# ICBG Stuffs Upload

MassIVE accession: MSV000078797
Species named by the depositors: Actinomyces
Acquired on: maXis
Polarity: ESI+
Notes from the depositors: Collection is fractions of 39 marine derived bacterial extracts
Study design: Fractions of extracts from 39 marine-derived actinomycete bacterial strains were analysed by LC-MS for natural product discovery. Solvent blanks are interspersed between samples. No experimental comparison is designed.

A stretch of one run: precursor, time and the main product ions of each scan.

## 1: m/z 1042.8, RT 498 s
73.4(31) 148.0(23) 159.0(66) 226.9(100) 229.0(31) 292.5(30) 294.9(25) 326.6(28) 362.9(53) 395.0(28) 430.9(37) 463.4(25) 498.9(38) 634.9(24) 640.3(25) 760.7(23) 845.7(24) 1014.4(25)

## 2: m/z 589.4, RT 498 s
51.6(36) 122.5(40) 140.6(34) 159.0(33) 181.9(33) 193.1(35) 298.9(31) 329.1(32) 333.2(32) 362.9(32) 441.3(34) 513.3(33) 527.4(34) 529.4(40) 554.4(33) 587.3(40) 587.4(32) 589.4(100)

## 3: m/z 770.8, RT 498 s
91.0(7) 159.0(82) 161.0(8) 167.0(9) 226.9(100) 228.0(12) 230.9(7) 307.1(7) 357.1(7) 362.9(19) 363.3(7) 366.9(7) 389.2(7) 430.9(10) 461.3(7) 701.0(7) 746.0(9) 767.5(7)

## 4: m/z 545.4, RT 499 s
45.9(22) 46.1(22) 144.9(23) 149.1(27) 157.2(24) 191.0(22) 252.9(28) 276.9(24) 305.1(22) 331.2(22) 370.6(24) 373.3(24) 415.3(30) 421.2(27) 510.3(24) 517.4(24) 543.5(22) 545.4(100)

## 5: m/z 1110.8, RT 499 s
50.1(24) 67.5(29) 90.6(32) 159.0(25) 173.6(22) 198.2(42) 227.0(49) 229.1(23) 295.9(22) 363.0(31) 430.9(100) 431.9(22) 431.9(25) 434.9(26) 499.1(22) 566.9(25) 639.5(23) 743.6(25)

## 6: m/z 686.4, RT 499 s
91.0(56) 179.1(60) 227.0(87) 229.9(56) 249.1(60) 298.9(53) 420.9(51) 463.2(54) 483.4(68) 575.9(56) 604.7(60) 620.1(59) 640.4(51) 655.4(53) 661.4(59) 684.5(100) 686.4(87) 686.8(53)

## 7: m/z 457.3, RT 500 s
109.1(22) 185.9(25) 215.0(11) 235.2(14) 278.2(15) 289.1(13) 307.2(13) 335.4(12) 357.1(17) 362.9(14) 373.3(24) 387.3(13) 390.2(13) 391.3(16) 441.2(15) 455.4(21) 457.3(100) 457.4(15)

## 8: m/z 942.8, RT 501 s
91.0(17) 159.0(29) 206.1(16) 207.1(17) 227.0(78) 255.1(21) 343.1(23) 382.1(17) 414.3(100) 420.3(19) 486.7(19) 549.5(21) 576.2(17) 582.8(18) 698.7(24) 805.6(27) 819.6(17) 880.9(17)

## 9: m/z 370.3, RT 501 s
53.2(10) 86.9(11) 91.1(11) 95.1(13) 96.1(11) 132.1(100) 133.1(13) 134.3(8) 199.1(10) 222.9(9) 259.8(8) 273.1(12) 315.2(10) 321.5(11) 329.2(10) 368.3(9) 368.4(10) 370.3(18)

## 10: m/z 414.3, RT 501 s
130.0(4) 142.1(3) 147.5(5) 151.4(5) 216.3(5) 267.8(3) 300.2(4) 301.2(4) 328.5(5) 345.6(5) 371.4(4) 372.2(5) 372.3(5) 387.8(6) 396.3(4) 397.2(4) 408.0(3) 414.3(100)

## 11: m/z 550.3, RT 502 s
80.1(7) 120.0(7) 141.0(7) 159.0(7) 159.0(9) 237.8(8) 243.7(7) 259.9(9) 274.2(7) 282.1(9) 298.4(7) 414.3(100) 415.3(35) 416.3(11) 455.3(7) 547.4(8) 548.3(7) 550.6(13)

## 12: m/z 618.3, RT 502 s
74.7(5) 101.1(5) 112.2(6) 189.1(6) 226.9(5) 296.4(6) 319.2(5) 387.1(5) 395.3(5) 414.3(100) 414.4(9) 415.3(35) 416.3(8) 416.3(5) 473.3(6) 566.4(6) 615.4(5) 615.5(6)

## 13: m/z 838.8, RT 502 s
114.2(20) 131.8(17) 140.9(18) 159.0(33) 195.0(21) 226.9(100) 228.0(24) 312.0(16) 317.1(17) 362.9(27) 370.2(17) 413.4(19) 414.3(32) 430.9(23) 431.9(16) 502.9(17) 630.0(20) 811.6(18)

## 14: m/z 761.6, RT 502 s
80.6(6) 135.0(5) 159.0(4) 226.9(8) 284.8(5) 353.2(4) 373.2(4) 392.2(4) 392.3(100) 393.3(25) 394.3(7) 414.3(18) 415.3(8) 673.5(4)

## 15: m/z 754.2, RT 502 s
107.2(5) 136.3(5) 184.9(5) 265.9(5) 385.2(5) 414.3(100) 415.3(23) 416.3(12) 430.9(5) 447.8(5) 482.3(7) 550.3(6) 570.4(5) 652.2(5) 697.7(5) 750.5(6) 751.6(5) 752.0(5)

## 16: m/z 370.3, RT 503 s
57.2(22) 71.9(25) 76.7(24) 85.1(25) 93.1(17) 95.1(26) 108.8(28) 109.1(16) 109.3(30) 130.1(22) 132.1(100) 148.7(17) 158.0(20) 167.0(25) 171.9(17) 317.2(25) 370.3(18) 370.4(17)

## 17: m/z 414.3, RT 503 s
79.4(9) 92.5(8) 122.9(8) 144.0(7) 165.1(6) 220.2(6) 245.1(6) 278.8(6) 306.6(6) 345.1(6) 346.7(7) 369.3(8) 370.3(9) 371.2(7) 371.6(6) 373.2(6) 409.6(6) 414.3(100)

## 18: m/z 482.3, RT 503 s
109.1(9) 141.0(10) 152.2(9) 162.3(10) 229.1(11) 276.9(11) 278.1(8) 299.5(8) 306.2(8) 309.6(10) 312.6(8) 342.1(13) 370.7(9) 414.3(100) 414.4(24) 415.3(22) 416.3(15) 416.3(10)

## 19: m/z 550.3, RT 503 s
89.3(12) 94.2(9) 134.4(9) 159.0(9) 243.4(9) 262.0(9) 298.4(11) 333.9(12) 380.8(10) 414.3(100) 414.4(10) 415.3(46) 416.3(11) 481.3(9) 488.4(10) 532.3(9) 548.4(10) 550.6(35)

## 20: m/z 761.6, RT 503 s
132.6(30) 159.0(63) 210.1(31) 227.0(58) 228.0(54) 245.1(35) 357.1(58) 371.3(37) 392.3(100) 393.3(61) 393.4(37) 394.3(52) 414.3(84) 415.3(41) 443.1(30) 496.3(31) 592.8(31) 618.5(31)

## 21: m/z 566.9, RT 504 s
56.4(15) 73.8(22) 101.1(16) 103.0(13) 158.0(15) 158.9(13) 159.0(56) 177.6(14) 185.9(17) 193.1(14) 227.0(100) 353.2(13) 373.2(13) 532.4(16) 533.8(18) 544.3(14) 546.4(14) 564.4(20)

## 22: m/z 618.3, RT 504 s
135.0(14) 160.0(14) 228.3(18) 229.0(14) 261.2(19) 298.9(15) 317.2(14) 363.5(15) 414.3(100) 415.3(25) 422.8(15) 451.3(13) 479.4(16) 494.8(15) 552.4(17) 595.0(15) 615.7(14) 616.4(16)

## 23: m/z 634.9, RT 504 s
91.0(20) 116.9(20) 159.0(59) 178.1(17) 227.0(100) 231.0(15) 273.3(15) 282.3(15) 363.3(18) 414.3(17) 425.8(17) 431.3(16) 563.4(18) 615.4(16) 629.5(20) 634.5(16) 634.9(44) 635.0(20)

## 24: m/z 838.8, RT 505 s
137.4(12) 140.9(16) 159.0(44) 184.9(12) 227.0(100) 228.0(18) 233.2(13) 277.1(13) 294.9(19) 362.9(44) 364.9(15) 414.3(19) 422.0(16) 430.9(44) 603.4(13) 739.6(13) 805.0(12) 837.1(12)

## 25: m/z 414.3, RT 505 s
141.0(6) 183.1(21) 183.6(10) 207.9(19) 277.8(2) 289.1(17) 357.2(19) 371.2(19) 373.2(18) 383.1(13) 414.3(100)

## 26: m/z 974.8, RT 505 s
79.3(21) 135.0(19) 159.0(32) 205.0(14) 227.0(100) 251.2(14) 259.2(14) 307.1(16) 347.3(14) 361.1(14) 362.9(72) 430.9(38) 702.9(25) 702.9(14) 770.7(16) 782.8(15) 815.9(14) 831.7(16)

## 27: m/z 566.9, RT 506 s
47.3(22) 50.8(30) 75.3(28) 128.0(24) 159.0(100) 188.3(26) 227.0(85) 227.9(24) 233.8(29) 328.8(24) 371.2(26) 477.4(25) 509.3(22) 531.8(32) 563.5(22) 564.3(32) 565.3(25) 567.0(32)

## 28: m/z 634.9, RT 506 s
71.1(17) 137.1(19) 149.4(18) 150.4(15) 159.0(81) 227.0(100) 252.9(21) 321.2(15) 357.2(16) 391.2(15) 430.9(16) 445.3(15) 563.5(16) 598.9(18) 610.4(19) 631.4(21) 633.1(16) 634.9(32)

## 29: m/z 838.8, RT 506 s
48.9(12) 127.1(10) 159.0(52) 159.0(10) 172.7(12) 221.1(13) 226.9(100) 229.0(20) 294.9(28) 362.9(46) 363.1(10) 385.0(11) 500.3(11) 744.0(11) 800.5(10) 814.9(11) 836.0(11) 838.6(12)

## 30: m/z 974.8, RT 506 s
54.5(16) 139.6(17) 159.0(27) 159.8(15) 226.9(100) 239.2(17) 320.9(15) 362.9(67) 367.0(14) 430.9(74) 434.9(16) 498.9(17) 505.4(16) 634.9(16) 697.8(16) 783.9(16) 805.7(14) 881.0(14)

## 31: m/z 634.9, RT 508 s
53.8(16) 157.1(16) 159.0(47) 227.0(100) 228.0(19) 331.2(18) 341.2(16) 381.2(19) 401.3(17) 424.3(15) 458.3(17) 590.4(18) 591.4(16) 597.9(19) 602.0(17) 631.4(19) 632.5(21) 635.1(17)

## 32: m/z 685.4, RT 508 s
159.0(11) 193.1(9) 205.2(9) 245.1(10) 277.1(11) 301.2(13) 364.9(9) 401.7(9) 404.3(9) 511.4(9) 589.4(10) 595.4(10) 645.4(8) 682.1(11) 683.5(9) 683.6(16) 683.7(9) 685.4(100)

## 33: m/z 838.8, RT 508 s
92.5(34) 159.0(50) 171.1(31) 209.1(31) 227.0(100) 267.2(33) 273.2(34) 346.2(41) 362.9(67) 371.2(37) 377.2(34) 427.3(32) 563.4(34) 715.5(32) 814.5(34) 819.5(32) 823.8(30) 839.2(34)

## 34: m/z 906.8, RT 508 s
103.0(27) 159.0(22) 167.1(25) 217.1(25) 227.0(100) 229.0(22) 296.9(22) 299.1(36) 362.9(57) 397.2(28) 430.9(37) 465.4(26) 487.4(27) 551.4(25) 733.5(26) 768.7(23) 771.6(25) 904.1(27)

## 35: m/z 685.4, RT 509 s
105.8(6) 166.3(8) 195.1(7) 197.1(6) 219.1(6) 261.1(6) 331.2(6) 375.3(6) 383.2(8) 420.2(6) 561.7(6) 627.5(6) 661.1(8) 683.6(8) 685.4(100) 685.5(9) 685.5(12) 685.7(6)

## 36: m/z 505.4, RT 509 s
106.0(15) 123.1(14) 154.1(19) 155.5(15) 171.1(14) 184.9(14) 213.5(14) 243.1(16) 301.2(41) 301.9(16) 379.2(15) 392.3(54) 393.3(25) 446.4(14) 471.7(14) 502.5(16) 503.4(16) 505.4(100)

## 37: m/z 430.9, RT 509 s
91.0(63) 92.8(54) 159.0(100) 173.4(72) 193.1(54) 208.3(41) 212.1(63) 218.7(53) 223.1(48) 227.0(94) 231.1(44) 248.1(51) 287.2(44) 295.1(53) 375.3(44) 401.6(68) 415.1(46) 429.3(44)

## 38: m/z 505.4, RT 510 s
121.3(20) 141.0(24) 151.2(20) 172.1(23) 184.9(19) 218.8(20) 226.9(19) 259.1(19) 265.0(19) 325.3(19) 348.8(22) 371.2(27) 373.3(25) 391.3(21) 392.3(55) 393.3(27) 417.2(22) 505.4(100)

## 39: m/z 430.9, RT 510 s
74.2(13) 91.0(24) 95.1(17) 118.7(15) 159.0(100) 184.9(22) 201.4(12) 206.1(25) 226.9(14) 227.0(21) 252.9(17) 256.2(14) 300.2(18) 345.2(19) 345.3(16) 364.1(12) 429.3(12) 431.3(15)

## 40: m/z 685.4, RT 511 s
193.1(10) 213.0(11) 227.0(14) 229.0(12) 242.9(11) 244.9(12) 245.1(13) 342.0(11) 343.9(10) 475.4(13) 503.3(10) 512.8(11) 626.4(10) 652.2(11) 663.1(11) 682.7(10) 683.5(13) 685.4(100)

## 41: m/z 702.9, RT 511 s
57.5(19) 91.0(18) 96.8(16) 112.7(17) 159.0(45) 193.1(16) 227.0(100) 228.0(36) 295.0(16) 335.2(16) 355.8(18) 470.0(18) 589.5(16) 651.9(16) 669.4(16) 672.0(16) 699.9(15) 701.0(17)

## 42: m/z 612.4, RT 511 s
135.0(21) 159.0(15) 222.9(15) 223.1(14) 227.0(20) 255.2(16) 271.0(14) 299.1(19) 388.2(18) 389.2(24) 401.0(14) 432.6(16) 531.4(15) 609.1(21) 609.3(14) 609.4(27) 609.7(18) 612.4(100)

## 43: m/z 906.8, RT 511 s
102.9(18) 107.6(21) 159.0(28) 161.0(15) 169.0(17) 227.0(100) 247.6(16) 277.1(15) 294.9(22) 301.2(20) 362.9(19) 363.0(17) 430.9(37) 498.9(15) 528.4(15) 650.5(16) 704.9(15) 723.9(17)

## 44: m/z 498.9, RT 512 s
89.3(19) 89.5(17) 91.0(19) 153.1(18) 159.0(100) 160.0(21) 162.9(22) 179.1(18) 181.0(24) 184.9(25) 226.9(21) 235.1(20) 257.1(18) 291.2(19) 343.2(18) 362.9(21) 428.3(19) 445.3(23)

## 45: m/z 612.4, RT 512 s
50.0(9) 69.1(9) 162.9(11) 226.9(10) 242.1(11) 271.0(11) 321.7(8) 373.9(11) 417.1(13) 447.3(9) 488.5(9) 525.4(11) 547.4(12) 590.1(9) 609.3(9) 610.7(13) 612.2(12) 612.4(100)

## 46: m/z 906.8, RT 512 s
91.0(19) 159.0(31) 227.0(100) 227.9(20) 229.0(21) 255.1(20) 294.9(35) 311.1(18) 353.9(20) 362.9(48) 409.2(18) 430.9(31) 435.9(18) 456.8(22) 557.4(18) 568.3(20) 674.9(20) 841.0(18)

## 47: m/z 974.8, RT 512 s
65.4(10) 114.1(10) 159.0(11) 227.0(100) 294.9(13) 299.0(10) 362.9(15) 363.9(10) 364.9(11) 430.9(37) 498.9(10) 575.5(13) 614.2(11) 664.8(12) 710.8(14) 739.7(10) 789.4(10) 958.6(10)

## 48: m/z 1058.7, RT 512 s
159.0(37) 224.5(28) 227.0(100) 242.9(27) 381.0(25) 402.9(27) 430.9(29) 445.1(26) 447.9(51) 448.8(27) 568.4(25) 568.9(25) 624.8(30) 700.7(25) 724.8(34) 731.7(29) 1056.8(26) 1058.7(63)

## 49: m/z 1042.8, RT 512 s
116.8(12) 135.0(11) 146.7(11) 159.0(11) 227.0(100) 231.9(13) 241.9(10) 273.2(13) 301.2(12) 362.9(29) 371.1(12) 379.9(11) 392.2(10) 430.9(20) 498.9(28) 595.9(12) 648.3(11) 949.8(11)

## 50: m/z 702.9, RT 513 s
91.0(8) 125.1(8) 139.0(7) 159.0(96) 223.3(7) 226.7(7) 227.0(100) 230.9(7) 320.9(13) 334.2(7) 362.9(7) 430.9(12) 505.3(7) 558.1(8) 637.6(7) 639.4(8) 661.4(7) 700.6(7)

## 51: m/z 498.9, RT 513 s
68.9(25) 91.0(29) 98.7(25) 105.2(24) 157.1(30) 159.0(100) 160.0(28) 174.1(29) 226.9(47) 230.9(26) 252.9(29) 285.1(27) 331.2(34) 344.2(26) 443.3(26) 459.4(28) 495.8(26) 497.3(24)

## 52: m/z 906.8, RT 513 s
65.9(19) 93.7(19) 110.3(19) 114.9(20) 159.0(15) 219.1(15) 227.0(100) 283.3(17) 294.7(18) 294.9(27) 362.9(40) 400.2(16) 430.9(66) 442.3(20) 498.9(16) 499.0(15) 614.9(18) 671.8(18)

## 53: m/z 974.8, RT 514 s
91.0(16) 91.4(12) 110.9(13) 159.0(31) 214.6(11) 227.0(100) 227.9(12) 230.9(12) 294.9(22) 307.3(11) 362.9(44) 430.9(33) 431.0(11) 498.9(24) 641.2(12) 688.6(15) 777.8(12) 784.7(12)

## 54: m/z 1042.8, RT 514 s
130.0(15) 159.0(71) 227.0(100) 228.0(18) 272.9(15) 294.9(18) 362.9(27) 379.3(16) 430.9(23) 431.9(35) 497.4(15) 498.9(17) 501.0(15) 520.1(17) 560.3(16) 668.3(19) 682.3(19) 760.3(23)

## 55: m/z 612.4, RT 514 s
131.0(30) 135.0(30) 186.1(28) 227.0(26) 230.9(26) 239.1(34) 255.2(26) 335.8(26) 363.8(30) 475.4(26) 576.9(31) 588.0(30) 593.6(32) 609.3(38) 610.4(29) 610.4(26) 612.3(30) 612.4(100)

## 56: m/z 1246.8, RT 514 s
60.2(29) 156.1(23) 159.0(21) 190.0(30) 208.0(30) 227.0(100) 227.9(23) 294.1(21) 362.9(40) 430.9(25) 567.4(21) 634.9(23) 702.9(32) 748.2(21) 817.6(24) 897.2(21) 992.1(21) 1108.9(25)

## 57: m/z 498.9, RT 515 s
59.9(20) 71.9(21) 117.0(19) 140.1(22) 144.9(22) 159.0(100) 184.9(20) 227.0(36) 227.9(20) 230.9(19) 235.1(18) 247.0(23) 267.9(19) 324.9(18) 353.4(26) 428.3(22) 462.3(22) 496.3(23)

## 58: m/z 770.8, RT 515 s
91.0(12) 135.0(9) 158.5(9) 159.0(22) 167.0(9) 215.0(9) 227.0(100) 228.0(11) 294.9(23) 362.9(19) 363.9(9) 437.0(9) 502.8(10) 619.5(10) 711.7(11) 767.7(9) 768.0(11) 770.7(11)

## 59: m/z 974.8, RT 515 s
74.0(16) 76.3(16) 159.0(24) 181.6(12) 227.0(100) 246.3(12) 294.9(13) 301.2(20) 362.9(46) 401.2(15) 430.9(32) 498.9(18) 553.1(12) 569.0(12) 636.8(13) 683.5(12) 874.0(13) 939.6(14)

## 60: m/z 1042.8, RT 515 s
70.1(16) 127.6(14) 132.6(12) 134.4(11) 159.0(38) 227.0(100) 228.0(12) 362.9(36) 366.9(12) 388.8(13) 430.9(36) 498.9(17) 531.1(11) 629.3(12) 657.8(11) 669.6(16) 679.8(13) 700.8(12)
